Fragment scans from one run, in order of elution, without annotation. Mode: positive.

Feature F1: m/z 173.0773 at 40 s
MZ | Height
---: | ---:
59.0645 | 3
60.0590 | 3
83.0172 | 3
89.0365 | 7
89.0432 | 3
99.0544 | 3
104.9877 | 3
105.0340 | 3
109.0685 | 3
113.0574 | 3
116.0789 | 3
131.0505 | 3
131.0812 | 7
173.0780 | 100

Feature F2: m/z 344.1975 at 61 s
MZ | Height
---: | ---:
59.0602 | 22
59.0645 | 36
327.0081 | 29
327.0720 | 50
327.0822 | 36
327.0899 | 29
327.1972 | 64
327.2049 | 64
344.1958 | 100

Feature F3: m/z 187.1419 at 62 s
MZ | Height
---: | ---:
88.0260 | 61
104.9875 | 39
104.9962 | 39
145.0927 | 39
145.0996 | 61
187.1429 | 100

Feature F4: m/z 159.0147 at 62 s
MZ | Height
---: | ---:
98.9727 | 88
98.9755 | 96
98.9783 | 100
98.9825 | 35
99.0908 | 5
99.9774 | 8
114.0659 | 8
159.0129 | 21

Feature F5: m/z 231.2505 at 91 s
MZ | Height
---: | ---:
59.0624 | 4
59.0678 | 4
113.0334 | 4
118.0847 | 4
131.0942 | 4
155.1054 | 4
155.1071 | 4
172.0887 | 4
189.1508 | 4
189.1605 | 4
189.9230 | 4
203.1486 | 4
204.9711 | 4
213.2350 | 8
213.9722 | 4
214.1273 | 4
214.1976 | 4
231.2465 | 73
231.2487 | 42
231.2508 | 100
231.2530 | 54

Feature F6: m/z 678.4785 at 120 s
MZ | Height
---: | ---:
289.2599 | 6
492.7716 | 6
494.3159 | 6
574.7985 | 6
585.2996 | 6
585.4466 | 6
588.2669 | 6
590.9601 | 6
604.5389 | 6
616.8079 | 6
616.8746 | 6
618.1772 | 6
678.4772 | 100

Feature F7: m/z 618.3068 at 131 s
MZ | Height
---: | ---:
104.1151 | 4
105.1122 | 4
502.2587 | 4
503.3422 | 4
511.2374 | 4
521.3403 | 4
618.3018 | 100

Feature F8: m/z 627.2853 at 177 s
MZ | Height
---: | ---:
372.1007 | 67
496.3454 | 100
545.3508 | 100

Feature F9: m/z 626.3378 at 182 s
MZ | Height
---: | ---:
522.3566 | 13
544.3249 | 19
544.3381 | 19
566.2950 | 10
626.3373 | 100
626.3444 | 81

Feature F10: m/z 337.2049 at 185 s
MZ | Height
---: | ---:
59.0637 | 76
59.0767 | 11
279.0932 | 11
337.2015 | 100
337.2067 | 94

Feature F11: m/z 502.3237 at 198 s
MZ | Height
---: | ---:
104.1075 | 4
229.1154 | 4
292.2113 | 4
420.1528 | 4
441.9433 | 4
443.2244 | 4
443.2512 | 13
458.2703 | 4
461.1208 | 4
461.1694 | 8
461.1967 | 4
502.3210 | 42
502.3274 | 100

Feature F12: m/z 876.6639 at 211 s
MZ | Height
---: | ---:
537.1331 | 4
772.7239 | 4
783.5980 | 4
815.0417 | 4
859.6388 | 8
876.6611 | 100

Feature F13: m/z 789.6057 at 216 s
MZ | Height
---: | ---:
314.3160 | 5
512.9613 | 5
688.8420 | 5
698.3529 | 5
700.5763 | 5
703.8298 | 5
727.8104 | 5
729.3778 | 5
729.8625 | 5
745.7816 | 5
772.5522 | 10
789.5946 | 100
789.6145 | 89

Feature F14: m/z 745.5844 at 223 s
MZ | Height
---: | ---:
85.1039 | 5
141.1663 | 5
546.3414 | 10
671.1607 | 5
683.8002 | 5
745.5921 | 100

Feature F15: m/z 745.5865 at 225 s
MZ | Height
---: | ---:
569.2370 | 5
571.7917 | 5
655.4072 | 5
683.3076 | 5
683.4220 | 5
683.9318 | 5
684.2719 | 5
686.0803 | 5
745.5828 | 100

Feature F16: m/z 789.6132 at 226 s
MZ | Height
---: | ---:
153.0882 | 6
415.8980 | 6
700.5671 | 6
701.9664 | 6
705.1069 | 6
789.6086 | 100
789.6165 | 94

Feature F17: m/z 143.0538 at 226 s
MZ | Height
---: | ---:
54.8960 | 20
82.9977 | 61
84.0850 | 61
101.0100 | 39
101.0356 | 39
101.1080 | 39
143.0526 | 100

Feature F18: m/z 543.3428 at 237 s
MZ | Height
---: | ---:
542.8918 | 5
543.2507 | 5
543.3100 | 13
543.3364 | 88
543.3495 | 100
543.3660 | 28
543.4187 | 12
543.5043 | 2
543.6361 | 2
543.8304 | 20
543.8403 | 45

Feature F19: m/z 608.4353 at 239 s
MZ | Height
---: | ---:
550.3569 | 28
550.3702 | 61
550.3768 | 66
550.3835 | 100
550.3901 | 66
550.4034 | 28
608.4366 | 50

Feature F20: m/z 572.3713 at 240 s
MZ | Height
---: | ---:
555.4262 | 8
572.3657 | 88
572.3758 | 100

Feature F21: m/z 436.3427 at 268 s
MZ | Height
---: | ---:
149.0212 | 38
391.2741 | 50
391.2825 | 100
391.2937 | 62
419.3651 | 50
419.3766 | 50
419.3853 | 38

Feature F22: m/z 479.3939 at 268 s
MZ | Height
---: | ---:
59.0654 | 5
88.1121 | 38
88.1161 | 33
89.1136 | 19
89.1189 | 14
479.3896 | 71
479.3989 | 100

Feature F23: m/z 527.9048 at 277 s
MZ | Height
---: | ---:
384.7339 | 5
519.3759 | 13
519.3823 | 8
519.3887 | 13
519.3951 | 18
519.4048 | 18
519.8847 | 5
526.2700 | 5
527.9016 | 100
527.9113 | 63

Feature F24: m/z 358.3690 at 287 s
MZ | Height
---: | ---:
89.1230 | 5
102.1292 | 5
281.2499 | 5
296.9087 | 5
297.0231 | 5
341.0810 | 28
341.0888 | 28
341.1045 | 33
341.2141 | 11
358.3651 | 100

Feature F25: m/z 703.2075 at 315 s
MZ | Height
---: | ---:
315.0873 | 11
356.0765 | 11
371.1007 | 17
372.1003 | 11
445.1216 | 11
446.1148 | 17
695.0061 | 11
703.1986 | 100
703.2061 | 67
703.2173 | 67

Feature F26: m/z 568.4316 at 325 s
MZ | Height
---: | ---:
89.0602 | 3
476.3572 | 8
550.4200 | 5
551.4447 | 8
568.4283 | 100

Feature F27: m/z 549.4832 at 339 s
MZ | Height
---: | ---:
489.2431 | 12
540.8943 | 25
549.4849 | 100

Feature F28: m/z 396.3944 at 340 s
MZ | Height
---: | ---:
59.0621 | 50
59.0719 | 15
295.1947 | 10
355.2131 | 10
379.3164 | 10
379.3384 | 10
396.3919 | 100
396.3975 | 75

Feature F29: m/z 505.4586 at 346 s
MZ | Height
---: | ---:
59.0611 | 11
318.2121 | 5
453.2091 | 5
496.8766 | 22
497.3932 | 17
505.4578 | 100

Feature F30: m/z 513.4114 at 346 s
MZ | Height
---: | ---:
59.0578 | 5
101.0681 | 5
504.8766 | 10
505.3688 | 10
513.4046 | 80
513.4142 | 100

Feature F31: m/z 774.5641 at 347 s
MZ | Height
---: | ---:
756.5334 | 29
756.5412 | 34
756.5529 | 59
756.5684 | 34
756.5801 | 20
774.5626 | 81
774.5705 | 100

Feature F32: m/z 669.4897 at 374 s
MZ | Height
---: | ---:
610.4200 | 13
653.1255 | 19
669.4826 | 92
669.4899 | 100

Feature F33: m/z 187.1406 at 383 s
MZ | Height
---: | ---:
59.0631 | 14
88.0231 | 72
104.9887 | 28
145.0941 | 28
169.9688 | 72
187.1444 | 100

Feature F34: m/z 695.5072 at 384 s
MZ | Height
---: | ---:
695.3257 | 12
695.3630 | 24
695.3704 | 24
695.3779 | 20
695.4561 | 8
695.5009 | 71
695.5083 | 100
695.5381 | 24
695.5493 | 8
695.9108 | 4
695.9890 | 8

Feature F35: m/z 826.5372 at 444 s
MZ | Height
---: | ---:
128.9495 | 3
549.4792 | 12
766.1707 | 6
809.5085 | 12
826.5290 | 100
826.5412 | 52

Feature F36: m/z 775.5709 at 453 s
MZ | Height
---: | ---:
775.4304 | 17
775.4579 | 22
775.4658 | 39
775.4894 | 33
775.5090 | 22
775.5248 | 22
775.5366 | 33
775.5523 | 55
775.5602 | 100
775.5720 | 83
775.5877 | 55
775.6074 | 33
775.6231 | 17
775.7924 | 11
775.9734 | 5

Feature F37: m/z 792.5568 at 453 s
MZ | Height
---: | ---:
156.0441 | 5
792.5559 | 100
792.5639 | 100

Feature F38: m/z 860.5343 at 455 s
MZ | Height
---: | ---:
599.4891 | 61
600.5101 | 80
842.6027 | 61
860.5377 | 100

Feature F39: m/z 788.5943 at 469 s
MZ | Height
---: | ---:
730.5165 | 22
730.5280 | 48
730.5356 | 40
730.5509 | 31
730.5623 | 22
788.5836 | 86
788.5955 | 96
788.6035 | 100

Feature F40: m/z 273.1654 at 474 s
MZ | Height
---: | ---:
59.0621 | 5
59.0697 | 5
71.0838 | 5
87.0805 | 5
99.1173 | 5
111.1124 | 5
113.1381 | 5
114.0401 | 5
117.0746 | 5
119.0797 | 5
123.1190 | 5
153.0878 | 5
157.1173 | 5
169.1960 | 5
182.1565 | 5
187.1463 | 5
187.8912 | 5
189.1599 | 5
213.1374 | 5
273.1642 | 100
273.1689 | 74

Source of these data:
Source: Homo sapiens
Preparation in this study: Plasma lipid extraction; UPLC (ACQUITY H-Class) coupled to TripleTOF 5600 mass spectrometer.
Study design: Plasma lipidomics of women with cervical intraepithelial neoplasia grades 1 and 2/3, cervical cancer, and healthy controls. The study asks how plasma lipids change along progression from normal to precancer to cancer.
This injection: material: plasma
Project: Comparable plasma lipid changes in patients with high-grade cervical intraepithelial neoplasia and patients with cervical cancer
